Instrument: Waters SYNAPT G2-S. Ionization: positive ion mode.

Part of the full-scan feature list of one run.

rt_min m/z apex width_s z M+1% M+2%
4.96 233.118 4.9e2 8 - - -
4.96 360.148 4.8e2 9 - - -
4.98 374.254 7.5e3 5 1 22 -
4.98 288.090 6.4e2 7 - - -
4.98 159.956 4.4e2 10 - - -
4.98 120.023 4.0e2 24 - - -
4.99 417.155 1.4e3 6 - - -
4.99 207.985 8.6e2 25 - - -
4.99 218.977 6.1e2 34 - - -
4.99 176.956 4.2e2 25 - - -
5.01 164.107 1.6e3 5 - - -
5.01 286.202 7.6e2 7 - - -
5.01 232.094 7.0e2 4 - - -
5.01 182.118 4.9e2 5 - - -
5.01 394.096 3.8e2 4 - - -
5.03 150.092 1.3e3 5 - - -
5.03 144.035 9.7e2 90 - - -
5.03 144.992 6.5e2 36 - - -
5.03 130.066 6.2e2 5 - - -
5.03 463.185 5.5e2 5 - - -
5.04 209.117 2.3e3 11 - - -
5.04 411.163 2.2e3 5 - - -
5.04 153.055 1.8e3 5 - - -
5.04 194.118 9.3e2 8 1 24 -
5.04 191.106 9.3e2 5 - - -
5.04 107.049 6.5e2 6 - - -
5.04 146.030 4.9e2 3 - - -
5.06 200.128 5.5e3 5 1 14 -
5.06 445.204 2.3e3 4 - - -
5.06 440.248 2.0e3 5 - - -
5.06 252.123 1.5e3 5 - - -
5.06 251.162 1.4e3 9 - - -
5.06 473.231 1.2e3 6 - - -
5.06 125.096 8.9e2 4 - - -
5.06 295.102 8.6e2 4 - - -
5.06 284.118 7.5e2 4 - - -
5.06 222.111 4.1e2 5 - - -
5.06 461.179 4.1e2 4 - - -
5.06 273.169 4.0e2 6 - - -
5.06 283.124 3.8e2 4 - - -
5.08 194.954 1.1e3 45 - - -
5.08 230.118 9.5e2 5 - - -
5.08 180.986 7.1e2 48 - - -
5.08 143.040 4.6e2 24 - - -
5.08 226.102 4.0e2 5 - - -
5.10 103.008 2.5e3 97 - - -
5.11 191.143 7.2e2 6 - - -
5.11 208.981 5.9e2 29 - - -
5.14 158.003 2.4e3 121 - - -
5.14 344.153 1.3e3 10 - - -
5.14 267.157 1.0e3 4 - - -
5.16 245.097 2.0e3 7 - - -
5.16 268.112 1.9e3 5 - - -
5.16 255.081 1.4e3 7 - - -
5.16 305.063 1.0e3 5 - - -
5.18 287.118 3.8e3 8 - - -
5.18 429.206 3.1e3 5 - - -
5.18 241.075 2.6e3 8 - - -
5.18 527.169 1.1e3 5 - - -
5.18 443.195 9.9e2 4 - - -
5.19 273.091 2.4e3 8 - - -
5.21 396.238 3.8e3 4 - - -
5.28 505.098 5.5e3 5 - - -
5.30 145.030 1.9e3 95 - - -
5.35 227.086 1.3e3 5 - - -
5.36 175.148 6.3e3 5 - - -
5.38 900.313 8.0e3 6 - - -
5.38 344.152 4.8e3 7 - - -
5.38 241.075 2.9e3 5 - - -
5.44 137.060 7.3e3 4 - - -
5.44 876.563 4.0e3 11 - - -
5.44 301.107 2.2e3 6 - - -
5.50 145.030 1.2e3 13 - - -
5.56 289.107 6.3e3 8 - - -
5.60 355.048 4.0e3 8 - - -
5.62 344.152 5.4e3 5 - - -
5.62 301.071 3.5e3 7 - - -
5.62 275.091 1.8e3 12 - - -
5.62 131.003 1.1e3 10 - - -
5.73 266.136 5.0e3 4 - - -
5.87 1108.199 8.4e3 11 - - -
5.87 1168.704 8.3e3 7 - - -
5.87 1108.317 8.2e3 11 - - -
5.87 1167.022 7.4e3 7 1 100 -
5.87 1096.547 7.4e3 8 - - -
5.87 1038.684 6.7e3 7 - - -
5.87 1042.240 6.3e3 7 - - -
5.87 1046.855 6.0e3 6 - - -
5.88 1046.685 8.4e3 8 - - -
5.88 1176.710 8.3e3 10 - - -
5.88 891.064 8.1e3 6 - - -
5.88 1107.961 8.0e3 8 - - -
5.88 1045.794 7.8e3 4 - - -
5.88 1099.376 7.3e3 7 - - -
5.88 1045.910 7.2e3 8 - - -
5.88 1047.520 6.9e3 7 - - -
5.88 1109.963 5.5e3 7 - - -
5.90 1038.293 8.2e3 6 3 134 -
5.90 1107.256 8.0e3 8 - - -
5.90 1178.397 7.1e3 10 - - -
